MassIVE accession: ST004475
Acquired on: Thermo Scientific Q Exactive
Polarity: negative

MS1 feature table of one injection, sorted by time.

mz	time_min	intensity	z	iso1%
604.865	5.60	5.9e4	-	-
768.813	5.60	5.1e4	-	-
212.957	5.60	4.8e4	-	-
884.762	5.60	4.8e4	-	-
77.015	5.60	4.2e4	-	-
97.977	5.61	1.6e5	-	-
588.834	5.61	1.1e5	-	-
392.938	5.61	1.0e5	-	-
728.879	5.61	9.7e4	-	-
882.764	5.61	7.6e4	-	-
494.957	5.61	5.4e4	-	-
572.860	5.61	5.0e4	-	-
420.972	5.61	4.3e4	-	-
137.996	5.61	4.1e4	-	-
125.036	5.61	4.1e4	-	-
240.992	5.62	1.3e5	-	-
392.880	5.62	1.1e5	-	-
490.857	5.62	7.6e4	-	-
157.021	5.63	1.0e5	-	-
124.052	5.63	7.9e4	-	-
130.061	5.63	7.8e4	-	-
453.896	5.63	4.0e4	-	-
135.051	5.63	3.0e4	-	-
108.013	5.64	1.7e5	-	-
156.964	5.64	7.5e4	-	-
418.974	5.65	1.7e5	-	-
217.108	5.65	5.4e4	-	-
106.041	5.65	5.0e4	-	-
670.837	5.65	4.3e4	-	-
156.075	5.65	3.5e4	-	-
493.302	5.65	3.1e4	-	-
196.073	5.65	2.7e4	-	-
140.963	5.66	3.1e5	-	-
180.957	5.66	1.7e5	-	-
299.150	5.66	8.0e4	-	-
71.014	5.66	5.4e4	-	-
303.182	5.66	4.7e4	-	-
379.234	5.66	4.2e4	-	-
109.030	5.66	4.1e4	-	-
435.224	5.66	4.1e4	-	-
447.260	5.66	4.0e4	-	-
417.213	5.66	4.0e4	-	-
359.171	5.66	3.9e4	-	-
337.187	5.66	3.8e4	-	-
235.122	5.66	3.5e4	-	-
223.028	5.66	3.2e4	-	-
493.266	5.66	3.2e4	-	-
535.292	5.66	3.0e4	-	-
157.019	5.66	2.9e4	-	-
205.990	5.67	1.2e5	-	-
137.061	5.67	8.4e4	-	-
95.050	5.67	8.3e4	-	-
495.282	5.67	7.1e4	-	-
335.172	5.67	5.9e4	-	-
127.077	5.67	5.4e4	-	-
149.024	5.67	5.4e4	-	-
139.077	5.67	5.2e4	-	-
87.045	5.67	5.0e4	-	-
153.092	5.67	5.0e4	-	-
333.192	5.67	4.4e4	-	-
177.092	5.67	4.3e4	-	-
152.072	5.67	3.9e4	-	-
109.066	5.67	3.9e4	-	-
331.140	5.67	3.9e4	-	-
463.255	5.67	3.8e4	-	-
102.056	5.67	3.3e4	-	-
123.045	5.67	3.3e4	-	-
229.108	5.67	3.1e4	-	-
159.965	5.68	3.1e5	-	-
459.327	5.68	2.7e5	1	36
363.203	5.68	2.2e5	-	-
97.066	5.68	2.0e5	-	-
99.045	5.68	1.7e5	-	-
150.002	5.68	1.7e5	-	-
105.955	5.68	1.5e5	-	-
259.119	5.68	1.5e5	-	-
379.198	5.68	1.5e5	-	-
437.240	5.68	1.4e5	-	-
317.161	5.68	1.3e5	-	-
305.161	5.68	1.2e5	-	-
333.156	5.68	1.2e5	-	-
215.051	5.68	1.1e5	-	-
419.229	5.68	1.0e5	-	-
111.045	5.68	1.0e5	-	-
477.271	5.68	1.0e5	-	-
352.213	5.68	9.3e4	-	-
361.187	5.68	9.0e4	-	-
275.150	5.68	8.6e4	-	-
479.286	5.68	8.1e4	-	-
241.108	5.68	7.8e4	-	-
168.067	5.68	7.7e4	-	-
391.198	5.68	7.3e4	-	-
357.192	5.68	7.2e4	-	-
433.245	5.68	6.9e4	-	-
331.177	5.68	6.9e4	-	-
403.234	5.68	6.8e4	-	-
449.240	5.68	6.8e4	-	-
118.041	5.68	6.8e4	-	-
321.156	5.68	6.7e4	-	-
405.213	5.68	6.7e4	-	-
373.187	5.68	6.7e4	-	-
535.312	5.68	6.6e4	-	-
377.219	5.68	6.5e4	-	-
315.145	5.68	6.3e4	-	-
347.171	5.68	6.1e4	-	-
217.108	5.68	6.1e4	-	-
204.968	5.68	6.0e4	-	-
203.093	5.68	5.9e4	-	-
346.260	5.68	5.8e4	-	-
301.166	5.68	5.8e4	-	-
393.214	5.68	5.8e4	-	-
491.287	5.68	5.7e4	-	-
213.077	5.68	5.3e4	-	-
291.145	5.68	5.3e4	-	-
130.059	5.68	5.3e4	-	-
289.130	5.68	5.3e4	-	-
387.203	5.68	5.3e4	-	-
261.134	5.68	5.3e4	-	-
319.176	5.68	5.2e4	-	-
389.219	5.68	5.1e4	-	-
321.192	5.68	5.1e4	-	-
195.103	5.68	5.1e4	-	-
453.234	5.68	5.0e4	-	-
345.192	5.68	4.9e4	-	-
233.103	5.68	4.9e4	-	-
415.234	5.68	4.8e4	-	-
451.255	5.68	4.8e4	-	-
245.103	5.68	4.6e4	-	-
435.260	5.68	4.6e4	-	-
507.282	5.68	4.5e4	-	-
519.318	5.68	4.5e4	-	-
221.155	5.68	4.4e4	-	-
461.240	5.68	4.3e4	-	-
520.352	5.68	4.3e4	-	-
345.156	5.68	4.1e4	-	-
235.182	5.68	4.1e4	-	-
431.229	5.68	4.1e4	-	-
327.182	5.68	3.8e4	-	-
219.087	5.68	3.8e4	-	-
195.078	5.68	3.7e4	-	-
225.113	5.68	3.7e4	-	-
445.245	5.68	3.7e4	-	-
401.218	5.68	3.7e4	-	-
90.019	5.68	3.7e4	-	-
125.061	5.68	3.6e4	-	-
283.156	5.68	3.5e4	-	-
511.277	5.68	3.4e4	-	-
152.047	5.68	3.4e4	-	-
166.051	5.68	3.4e4	-	-
227.129	5.68	3.3e4	-	-
475.255	5.68	3.2e4	-	-
489.272	5.68	3.2e4	-	-
473.275	5.68	3.2e4	-	-
553.323	5.68	3.1e4	-	-
87.020	5.68	3.1e4	-	-
230.103	5.68	3.1e4	-	-
248.973	5.68	3.1e4	-	-
151.077	5.68	3.0e4	-	-
149.061	5.68	3.0e4	-	-
136.052	5.68	3.0e4	-	-
245.140	5.68	2.9e4	-	-
187.108	5.68	2.8e4	-	-
121.031	5.69	2.5e5	-	-
224.166	5.69	1.2e5	-	-
109.041	5.69	1.1e5	-	-
294.903	5.69	8.8e4	-	-
187.098	5.69	7.6e4	-	-
297.153	5.69	7.6e4	-	-
108.046	5.69	6.7e4	-	-
100.004	5.69	6.4e4	-	-
403.264	5.69	5.2e4	-	-
122.061	5.69	4.7e4	-	-
329.161	5.69	4.4e4	-	-
139.051	5.69	4.0e4	-	-
201.113	5.69	4.0e4	-	-
185.093	5.69	3.8e4	-	-
162.019	5.69	3.6e4	-	-
165.067	5.69	3.6e4	-	-
271.119	5.69	3.3e4	-	-
169.051	5.69	3.1e4	-	-
193.108	5.69	3.0e4	-	-
206.942	5.69	3.0e4	-	-
287.150	5.69	2.9e4	-	-
165.019	5.69	2.9e4	-	-
257.140	5.69	2.9e4	-	-
148.907	5.70	8.2e4	-	-
128.045	5.70	5.0e4	-	-
166.015	5.70	3.9e4	-	-
285.182	5.70	3.0e4	-	-
281.108	5.71	1.4e5	-	-
123.057	5.71	1.1e5	-	-
179.919	5.71	7.3e4	-	-
112.923	5.71	4.9e4	-	-
125.043	5.71	3.1e4	-	-
211.134	5.71	2.8e4	-	-
114.936	5.72	2.2e5	-	-
186.104	5.72	1.9e5	-	-
105.955	5.72	1.3e5	-	-
95.025	5.72	9.0e4	-	-
82.041	5.72	8.3e4	-	-
